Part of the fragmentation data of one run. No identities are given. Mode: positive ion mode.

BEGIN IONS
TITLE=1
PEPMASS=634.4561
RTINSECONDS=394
80.9280 24
89.0404 20
134.0741 21
168.0900 22
171.1036 22
181.1337 16
188.9051 27
189.0090 27
191.9778 18
244.8323 19
310.3030 18
313.1319 19
314.1494 21
337.0973 17
358.7498 25
377.3289 23
390.2542 25
400.1299 21
416.2751 27
444.1615 19
453.6593 16
459.9943 20
516.3179 20
550.7842 19
567.4377 18
630.4877 17
632.3658 21
634.4573 100
END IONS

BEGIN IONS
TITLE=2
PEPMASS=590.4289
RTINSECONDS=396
133.0676 14
134.9895 12
140.1262 14
203.0578 12
213.1695 17
254.2752 13
258.0967 13
265.1417 13
292.1461 13
307.3021 17
335.2783 13
337.1005 12
337.2140 16
340.3497 13
351.1207 14
362.1010 18
365.3958 13
396.0681 13
400.0343 18
441.3128 14
462.9023 12
466.1499 12
492.3989 15
582.3992 14
587.5544 60
588.3413 16
588.5544 50
590.4279 100
END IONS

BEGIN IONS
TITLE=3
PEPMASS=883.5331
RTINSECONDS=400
179.1247 4
184.0619 39
186.0733 8
218.0946 5
244.8232 4
245.1295 5
249.0688 5
255.0592 4
283.0063 7
342.3079 5
354.4093 8
355.4106 5
465.5285 5
475.4285 4
533.2817 5
551.7791 4
553.2529 100
553.3243 6
553.3745 5
553.8169 4
554.2585 40
555.2588 14
556.2543 5
571.2634 4
605.5544 5
637.2933 5
650.7546 5
880.7067 6
END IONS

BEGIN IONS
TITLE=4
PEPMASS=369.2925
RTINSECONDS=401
107.0266 11
107.0842 13
109.0893 5
152.9486 11
172.1639 14
212.0770 10
226.1056 11
230.1303 10
231.1072 10
233.1062 9
233.2185 7
233.8109 10
235.0314 9
241.9482 9
252.1214 10
268.1124 11
282.2989 8
286.9305 5
289.2757 8
324.3137 6
349.3021 9
365.9446 13
369.2922 100
END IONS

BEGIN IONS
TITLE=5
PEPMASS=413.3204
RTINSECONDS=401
79.0343 6
80.9245 7
103.9980 6
107.0349 7
119.0691 13
125.0462 8
149.0472 7
152.0868 5
153.0418 12
162.0976 7
166.9708 7
171.0518 7
193.0207 6
195.1228 4
213.9659 6
217.0909 8
218.1064 4
227.1128 5
233.0667 7
263.1100 4
292.0447 8
299.2364 8
353.3562 6
355.3170 3
358.1556 5
410.4677 4
411.4716 4
413.3198 100
END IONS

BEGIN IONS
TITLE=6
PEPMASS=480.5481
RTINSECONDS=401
113.1149 6
124.0676 4
126.0866 5
147.0346 4
156.9726 4
164.9246 5
177.0606 5
181.1072 5
210.8829 5
213.7943 4
223.0697 4
229.0777 5
229.2583 4
242.2742 9
270.3076 4
284.9740 7
329.9601 5
337.0904 5
337.1707 4
338.1042 5
344.1383 5
353.2553 4
393.3831 5
443.0986 6
444.3549 4
464.5040 5
478.5067 5
480.5480 100
END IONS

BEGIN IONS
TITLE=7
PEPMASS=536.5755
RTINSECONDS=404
141.0410 11
149.0859 15
156.9501 12
175.0900 10
177.1029 10
178.1575 11
184.8789 14
189.0419 13
220.0601 9
223.0874 14
238.1074 11
270.3009 12
281.2825 17
282.2704 19
282.2988 11
283.3017 10
284.2841 15
296.8933 11
299.3016 12
301.2238 10
310.2823 9
327.2069 9
388.4620 9
413.4048 11
443.7054 11
480.5395 10
534.5461 11
536.5781 100
END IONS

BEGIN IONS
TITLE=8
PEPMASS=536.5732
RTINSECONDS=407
120.0720 7
160.9883 9
165.0650 9
167.0505 12
168.0489 7
169.9356 9
171.0544 7
173.0912 7
177.0791 9
196.8623 12
246.2562 9
270.3141 9
281.2844 7
282.2704 11
283.2851 8
284.2858 14
287.0146 9
298.9166 9
299.0644 9
317.1838 8
325.0816 7
366.1568 7
400.9818 7
498.3462 7
534.3727 7
534.4118 7
534.4576 8
536.5773 100
END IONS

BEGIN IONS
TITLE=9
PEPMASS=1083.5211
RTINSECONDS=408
119.0716 5
145.0691 6
216.9125 5
218.9056 5
263.1163 6
264.1234 5
280.8277 5
356.4194 5
392.1419 4
419.1725 4
456.4118 4
483.2975 4
487.6601 5
504.8061 5
507.3596 5
532.2672 12
551.2888 4
552.9003 4
553.0826 5
553.2546 100
554.2572 60
554.3518 5
555.2584 15
647.5635 6
768.5966 4
848.6409 4
881.5752 5
962.6622 5
END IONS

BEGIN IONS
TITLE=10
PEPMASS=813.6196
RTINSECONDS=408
57.9141 4
86.0749 6
92.9857 4
104.0872 4
109.0892 4
146.9676 7
147.9714 3
184.0626 100
185.0650 14
207.9880 7
219.0645 4
285.0712 4
298.0167 3
337.2638 13
338.2659 6
340.2852 5
466.5369 6
553.2650 3
600.5049 4
626.5231 4
627.6064 4
630.5396 4
699.0068 3
750.4991 5
756.5644 3
809.5953 5
811.5979 3
813.6213 8
END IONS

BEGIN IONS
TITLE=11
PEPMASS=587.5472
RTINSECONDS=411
131.0527 8
134.9967 8
167.9665 10
177.1030 10
203.1148 12
233.0121 15
235.1168 9
243.2363 9
250.1744 9
280.9045 10
283.9480 13
284.1759 11
338.1169 10
350.2390 12
379.1543 8
403.0386 11
420.3660 13
421.2337 11
421.2672 9
441.2885 9
445.2856 16
446.2804 8
466.5199 8
468.5402 10
519.2634 9
519.5443 8
567.3912 10
587.5468 100
END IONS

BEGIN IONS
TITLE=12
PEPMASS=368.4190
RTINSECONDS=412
95.0661 11
100.0977 9
166.1371 12
175.0165 12
184.8754 10
185.8874 10
191.0208 10
213.9980 12
222.8561 7
223.2272 9
230.1262 10
239.0934 9
285.0078 7
287.1294 11
290.0100 11
290.0947 9
293.0717 5
312.3099 9
324.3224 8
325.1249 11
325.3257 11
349.1872 8
366.1228 8
368.4187 100
END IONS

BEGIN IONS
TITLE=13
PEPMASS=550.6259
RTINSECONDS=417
99.0817 5
107.0657 5
109.1080 6
119.0676 6
133.0511 9
184.8776 6
200.0720 5
217.1210 5
228.2360 7
236.1514 5
247.2556 6
256.2545 5
262.1693 5
269.1062 4
285.2863 5
298.3423 7
299.3502 4
309.1594 5
324.1648 5
378.2204 5
408.7096 5
471.3543 5
473.3590 6
477.8070 6
534.1315 5
534.5726 5
548.7529 5
550.6265 100
END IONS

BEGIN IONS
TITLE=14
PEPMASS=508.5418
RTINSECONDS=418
95.0699 12
131.0527 11
142.9268 13
149.0229 14
176.0516 25
180.8638 12
189.0557 12
201.1279 13
221.1321 15
226.1116 12
235.0742 11
256.2524 33
257.2611 13
259.1458 14
259.1682 12
282.2756 13
285.2835 12
311.9094 13
321.1189 14
321.1652 11
346.7877 11
367.2380 13
429.2365 12
431.2694 13
491.2800 11
506.5319 22
506.6016 16
508.5415 100
END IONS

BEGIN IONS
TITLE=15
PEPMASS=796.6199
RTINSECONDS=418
87.0238 14
118.0804 6
128.1443 7
134.1042 6
137.1838 5
143.0885 7
144.0103 6
146.9647 8
158.9466 5
184.0613 100
185.0638 13
194.9897 5
261.1627 5
262.1435 6
277.0977 6
339.8078 5
372.1727 5
443.2577 6
459.2279 6
579.3724 5
605.5557 11
613.5351 6
663.9143 5
699.5013 6
737.5599 5
792.5598 12
794.5903 8
796.6169 14
END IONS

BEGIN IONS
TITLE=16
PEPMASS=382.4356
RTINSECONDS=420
95.0659 9
121.0521 8
137.1208 7
148.9209 5
149.1247 8
161.1068 5
176.0567 4
176.1121 5
184.1240 7
186.2098 4
193.0758 6
199.1785 4
214.2411 5
215.1626 6
215.2471 7
217.9389 6
242.2728 14
257.1174 6
280.1484 5
300.2755 5
313.1145 4
324.3256 5
325.3216 5
338.3396 6
366.1603 5
368.1487 5
380.4247 5
382.4359 100
END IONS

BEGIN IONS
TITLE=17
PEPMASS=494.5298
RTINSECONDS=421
102.0725 15
120.9974 15
171.0699 16
185.8735 15
207.9254 15
211.0387 15
213.1203 16
242.2363 22
243.2888 14
251.0398 24
253.0307 29
259.0464 16
267.1073 20
268.2847 15
270.2727 21
284.2259 19
298.2946 16
307.1029 36
309.0975 31
346.7889 15
363.1007 16
363.1631 24
364.1751 23
365.1683 23
366.1603 16
371.1605 16
492.5426 28
494.5311 100
END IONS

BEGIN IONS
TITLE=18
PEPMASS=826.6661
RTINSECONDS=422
89.0386 4
124.0721 3
124.9851 4
133.0724 4
152.9633 3
173.0860 4
184.0618 100
185.0631 12
186.0643 4
231.0468 4
281.1044 3
295.1854 3
327.0560 3
351.2256 4
423.3380 5
457.4999 3
466.5443 4
467.5553 6
490.9451 4
643.6342 3
689.5839 3
715.7725 3
806.9271 3
824.5332 3
826.6738 13
END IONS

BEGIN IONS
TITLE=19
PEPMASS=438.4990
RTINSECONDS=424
108.9812 5
109.0850 6
116.0903 7
123.1016 9
147.9930 4
166.9963 6
176.0566 3
180.9785 7
184.0187 7
200.8485 4
203.0125 5
214.2419 6
243.2918 8
270.3105 5
271.3116 5
273.1451 4
317.1409 6
341.1389 9
343.1723 5
349.2236 8
351.2848 4
357.0762 8
377.2980 7
381.1926 5
395.3130 6
399.1960 8
436.4488 5
438.4975 100
END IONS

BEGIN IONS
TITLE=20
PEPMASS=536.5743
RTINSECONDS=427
80.9263 4
95.0679 3
124.0698 7
126.0575 4
130.0894 3
137.1208 3
146.9959 3
162.0385 3
179.9184 3
242.8395 4
256.2520 3
271.3162 3
281.2920 4
281.7813 4
282.2743 8
284.2875 17
284.3246 5
299.0608 3
312.0110 4
348.2475 3
364.3596 4
365.1607 3
435.8222 3
449.0898 4
450.9623 4
481.2849 4
499.2117 4
536.5748 100
END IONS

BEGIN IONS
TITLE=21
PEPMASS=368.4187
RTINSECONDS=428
107.0679 10
110.0820 12
143.8290 8
159.0769 12
165.9166 9
172.0830 5
172.1638 9
179.0901 9
183.0493 7
184.8748 9
191.0179 10
200.1971 11
201.1993 10
209.0708 11
223.0844 9
228.2178 8
230.1349 10
284.1723 8
287.1223 9
308.3209 6
309.1312 6
324.3226 7
326.3192 7
350.3356 8
355.9391 9
368.4195 100
END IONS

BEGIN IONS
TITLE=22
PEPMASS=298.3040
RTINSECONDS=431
99.0836 9
102.0739 16
116.0943 16
131.1141 9
139.0600 6
142.0700 8
172.0700 7
174.8323 8
182.8799 6
184.8748 6
186.1149 9
188.1055 7
189.1021 7
197.0687 6
198.0495 7
202.0762 7
211.1081 9
211.8193 7
212.0914 8
247.0117 7
253.1609 7
254.1266 6
256.2512 6
257.2482 6
258.1258 7
261.0919 6
282.1519 6
298.3023 100
END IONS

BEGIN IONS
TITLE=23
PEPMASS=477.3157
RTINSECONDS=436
114.0748 11
147.1020 14
151.1369 12
153.0388 24
154.0409 11
172.0647 12
182.0474 15
207.1980 12
242.2853 12
243.2672 16
251.0364 12
254.2787 12
291.1060 11
295.2331 14
304.1810 13
307.1008 13
344.1603 13
347.1707 25
349.1831 11
362.7790 11
365.1860 47
366.1862 22
400.3013 12
423.1747 14
429.2198 12
456.2632 15
462.5052 14
477.3202 100
END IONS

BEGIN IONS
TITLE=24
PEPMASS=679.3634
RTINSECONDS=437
159.0676 10
193.0327 7
215.1340 16
216.1376 5
223.0447 30
241.0550 7
241.1836 7
249.0972 5
271.1977 22
272.2021 7
279.1090 31
280.1111 8
297.1149 6
335.1708 42
337.1762 6
397.0502 6
453.1183 29
454.1211 13
509.1832 100
510.1838 27
511.1862 6
557.3409 5
565.2457 40
566.2504 11
621.3104 56
622.3102 18
643.2914 21
661.3025 6
END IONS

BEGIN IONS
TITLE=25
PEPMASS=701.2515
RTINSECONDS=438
80.9264 15
83.0391 12
84.0595 7
119.0764 9
133.0748 9
158.0381 7
177.1031 8
184.0589 27
227.2101 7
272.1707 7
311.2919 9
339.2766 12
364.2546 7
420.2236 10
430.3371 7
432.2733 8
453.1310 7
475.2946 7
520.5555 8
575.7943 9
623.3216 8
643.2888 100
644.2948 52
645.2957 11
653.3541 7
661.3081 8
666.7913 7
701.2524 7
END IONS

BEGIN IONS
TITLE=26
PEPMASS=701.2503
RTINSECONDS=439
80.0291 14
80.9264 21
82.9270 16
83.0424 25
84.0231 16
135.0637 19
144.0653 16
144.1130 16
169.0764 21
177.0821 29
179.0583 16
285.0312 18
311.2844 25
311.3200 14
329.2493 14
339.2865 15
340.2845 16
362.2948 15
367.2001 14
391.0959 17
409.3289 17
506.9482 15
555.4044 15
617.4443 15
643.2914 100
644.2934 43
661.2988 24
662.3123 15
END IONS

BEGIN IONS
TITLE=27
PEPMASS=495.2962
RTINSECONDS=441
96.0242 3
109.0851 3
151.0368 3
166.0858 2
179.0104 3
193.1285 3
238.8997 2
242.2804 5
244.2544 2
258.8163 2
266.1596 2
270.2700 2
271.3120 3
283.2517 2
286.3012 3
292.1127 3
325.1857 3
348.9901 2
362.2039 4
365.1584 3
393.3674 3
407.1197 2
433.9404 3
438.4948 3
482.2757 2
492.5489 8
493.5505 4
495.2974 100
END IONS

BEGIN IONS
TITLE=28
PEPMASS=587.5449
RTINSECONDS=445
90.9587 8
172.1037 6
177.0525 6
184.8882 7
214.9876 7
221.0491 5
242.8415 13
244.9692 8
250.1647 8
263.2000 7
280.8875 6
304.0560 6
313.7480 5
314.8828 6
324.3183 7
329.2164 7
376.2524 6
403.1779 6
476.9898 6
494.6515 8
495.5052 6
516.3588 6
536.3568 6
542.1318 8
559.5715 6
571.4131 6
585.3250 7
587.5472 100
END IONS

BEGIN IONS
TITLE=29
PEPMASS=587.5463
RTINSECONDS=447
124.0725 6
132.9669 6
138.0911 7
160.1016 7
162.0521 6
191.0179 5
216.9130 5
218.0183 7
218.9230 5
220.1044 5
240.8486 5
254.8624 5
263.3196 6
274.0069 7
284.1557 5
310.9971 5
316.8617 6
329.2455 7
334.3004 5
380.9020 5
384.8580 5
418.2573 6
441.1173 5
492.4835 7
519.2498 5
522.3665 6
544.5139 6
587.5462 100
END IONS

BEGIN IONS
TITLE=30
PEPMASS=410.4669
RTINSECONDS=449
89.0404 10
95.0678 11
109.0829 11
122.8987 7
134.0554 10
135.0935 14
151.9763 10
167.0940 7
186.2108 7
202.8879 7
212.0883 8
214.2436 9
224.0027 7
235.0799 7
242.2727 10
251.1183 11
263.1096 10
282.3052 8
305.1419 11
309.3757 8
310.2085 6
313.1707 6
316.3414 7
324.1822 9
329.1550 6
352.3773 7
353.3597 7
410.4656 100
END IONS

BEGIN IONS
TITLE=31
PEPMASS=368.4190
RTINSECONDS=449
96.0591 12
99.0262 12
109.0891 16
130.0847 16
134.9874 11
148.1067 10
150.9975 13
158.0653 11
162.0342 11
168.0771 13
188.8423 12
213.1028 14
216.1522 11
224.1158 14
240.2563 13
250.2527 12
270.0197 12
271.1610 15
294.3215 12
313.1729 11
324.2936 13
324.3256 15
326.3298 16
349.1902 10
352.3531 54
353.2324 17
353.3632 12
368.4196 100
END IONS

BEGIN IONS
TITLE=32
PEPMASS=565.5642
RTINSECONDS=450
93.0336 12
97.0614 13
139.8746 12
158.9499 21
159.1018 13
177.0975 16
185.0802 12
198.2117 13
202.1156 13
226.9408 18
268.2976 12
281.1641 12
281.2853 39
282.0348 12
282.2695 100
283.2737 31
299.3026 23
310.3034 70
311.3051 39
326.7753 12
327.3289 32
328.1603 13
371.1527 14
404.8560 13
476.9897 13
491.4556 12
522.5794 18
533.3638 14
END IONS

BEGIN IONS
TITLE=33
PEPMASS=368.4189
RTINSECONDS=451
90.9549 11
100.0537 10
109.0850 11
124.0962 11
161.1294 12
164.0192 10
172.0672 10
184.8759 25
189.1019 14
195.9593 15
226.2398 10
241.1291 11
248.1782 11
256.2477 10
266.1138 11
271.1544 10
310.3048 12
321.1825 13
322.3093 11
324.3200 29
325.0597 10
326.1287 14
342.8962 10
351.2902 10
352.3534 26
353.3420 19
366.3732 11
368.4190 100
END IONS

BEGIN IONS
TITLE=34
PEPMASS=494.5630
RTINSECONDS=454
64.0331 16
88.0524 12
91.9645 12
111.1001 13
123.1081 21
135.1026 10
145.0904 13
172.1270 12
179.0685 10
184.8739 30
191.1659 11
204.8862 8
208.8808 12
216.0935 14
226.9458 21
242.2694 12
242.8312 10
244.8386 11
253.0308 10
256.2603 11
270.3102 11
283.2510 11
284.7955 12
371.1677 12
440.2900 10
441.9810 11
492.5522 28
494.5596 100
END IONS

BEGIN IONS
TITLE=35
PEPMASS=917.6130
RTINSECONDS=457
200.0071 26
226.9443 30
259.1593 23
260.1692 20
410.4781 21
411.4781 19
415.1735 46
416.1497 19
426.8302 21
471.2351 43
472.2390 32
487.3264 19
513.8504 19
527.2970 100
528.3030 33
563.2203 43
581.2340 50
582.2386 44
619.2977 24
637.3018 48
637.3388 19
639.4194 34
641.4166 19
675.3681 24
723.4940 22
732.4220 31
749.4880 22
750.4116 22
END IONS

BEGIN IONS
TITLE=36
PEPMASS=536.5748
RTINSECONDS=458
90.0113 11
103.9899 10
128.0656 15
149.0327 13
167.1996 10
169.0737 11
176.1123 12
200.9505 9
201.1082 11
206.8876 10
206.9321 11
213.9776 9
234.9462 15
241.8246 15
270.3069 12
282.2489 11
282.2765 10
282.2942 12
283.2551 10
284.2856 23
292.8199 10
299.0555 26
299.3018 12
301.0480 11
320.0120 16
357.1519 11
534.5562 18
536.5755 100
END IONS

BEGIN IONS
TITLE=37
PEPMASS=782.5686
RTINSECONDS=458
53.0348 8
90.1056 8
97.0459 7
99.0619 8
112.8909 7
146.9633 10
147.0011 8
162.9696 8
163.9950 7
184.0625 100
226.9494 8
279.0086 7
312.8195 7
328.9247 8
335.3445 10
339.3426 7
340.2871 8
362.8512 7
455.7881 9
456.8327 7
462.2832 7
560.7485 7
579.5303 7
599.4955 13
600.5119 11
724.5355 8
737.5499 7
782.5757 14
END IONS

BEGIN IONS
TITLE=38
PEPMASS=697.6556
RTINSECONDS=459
114.0770 12
139.0999 13
162.0319 10
205.0916 11
216.9142 17
224.0119 11
224.8727 12
226.8655 11
239.0779 11
282.2722 13
300.8031 12
309.2782 12
311.2831 20
312.2899 18
333.0404 12
339.2730 20
348.2403 13
360.3192 100
361.3244 16
362.2962 12
365.1229 12
368.9199 10
404.7465 12
406.7587 10
411.3099 11
425.3204 11
438.8282 11
504.3195 13
END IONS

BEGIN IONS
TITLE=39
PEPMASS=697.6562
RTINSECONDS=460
120.1526 10
136.0728 12
182.7858 9
184.0593 11
191.0178 9
216.9166 10
242.9169 12
296.8783 11
312.2911 14
337.2702 11
339.3276 10
344.0127 13
358.0538 10
360.3179 100
361.3232 28
363.2713 10
368.8943 9
371.0955 12
406.9469 12
419.8564 10
420.8957 10
434.8516 10
494.6959 11
494.7401 12
500.7986 12
548.4172 12
560.5079 11
641.4700 10
END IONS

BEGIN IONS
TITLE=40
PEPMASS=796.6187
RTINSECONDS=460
91.9627 10
148.9743 9
162.9491 8
184.0081 9
184.0615 100
185.0693 18
193.1090 10
194.9907 14
213.1668 10
258.8193 7
264.8443 9
302.6988 8
339.2032 12
341.2962 7
342.3123 9
384.8422 7
421.7730 9
444.2624 9
456.8308 9
457.8994 7
472.7361 7
481.9131 8
552.1058 8
605.5517 34
606.5662 8
705.5336 8
782.5717 8
794.5838 11
END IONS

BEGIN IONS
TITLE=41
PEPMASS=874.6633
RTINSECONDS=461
98.9669 11
124.9860 10
135.9569 12
147.1647 9
184.0616 100
216.9168 9
246.9960 10
268.9527 9
282.8067 10
284.2561 11
306.1534 10
311.0811 9
337.0951 12
340.1448 10
350.9646 9
357.9522 10
422.8123 9
430.9182 9
516.5170 11
536.5632 14
555.2350 10
645.7486 10
669.6424 13
789.4714 11
815.5881 14
859.6910 10
871.4965 9
874.6619 12
END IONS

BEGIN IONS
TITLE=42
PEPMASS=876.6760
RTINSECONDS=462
86.0748 7
151.9983 9
169.1096 8
175.1082 8
184.0608 100
269.0895 7
334.8236 7
337.0973 8
398.0529 7
422.7164 8
438.4986 7
472.8135 7
580.2043 8
585.8684 8
600.5190 9
626.7496 7
633.5562 7
652.7382 8
693.5927 7
701.3732 7
791.6955 7
809.5879 11
815.6026 8
816.5889 14
817.6054 11
818.6180 13
838.6397 9
876.6736 17
END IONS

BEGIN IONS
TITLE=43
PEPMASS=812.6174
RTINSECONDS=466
111.1001 11
111.8768 8
126.0394 8
126.1667 10
138.0429 9
182.0283 8
184.0613 100
185.0619 12
186.0690 9
197.0349 9
226.9425 11
238.0610 11
265.2614 10
292.0950 12
298.0162 10
326.2900 9
337.2700 36
338.2777 11
339.2830 20
366.1578 10
389.3748 10
441.2292 8
448.3565 8
474.3597 19
627.5270 10
630.6175 13
632.5554 9
750.5067 9
END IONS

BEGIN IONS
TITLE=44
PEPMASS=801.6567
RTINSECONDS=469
102.0385 14
114.9472 10
121.0939 13
158.9467 18
184.0620 100
185.0751 12
204.1333 13
206.0494 14
219.1630 40
220.1667 25
263.7684 10
301.1930 14
317.8925 10
320.8911 11
337.9708 10
440.2788 12
474.0125 11
541.9151 13
593.0221 12
606.5515 10
628.3394 10
630.8483 10
636.6635 10
654.5487 13
682.6174 10
720.8076 13
739.4516 13
801.6670 10
END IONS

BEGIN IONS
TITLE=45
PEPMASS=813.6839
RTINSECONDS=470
61.9594 10
125.9884 12
128.9378 11
168.0516 19
184.0618 100
185.0646 10
186.0591 10
197.0270 10
207.9862 14
215.0520 12
264.2734 16
274.0871 21
276.9172 10
321.1296 13
337.2696 15
339.2787 15
367.1543 10
422.3207 11
445.3068 11
471.7645 10
476.7170 11
540.9343 11
605.5480 16
615.2529 11
625.4424 14
672.6403 12
677.6609 13
809.5892 11
END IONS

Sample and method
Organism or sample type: Homo sapiens
Instrument: maXis
Material: mouth rinse
Method: C18 reversed-phase, positive ESI, maXis qTOF
Data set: Cross Sectional CF Sputum Samples
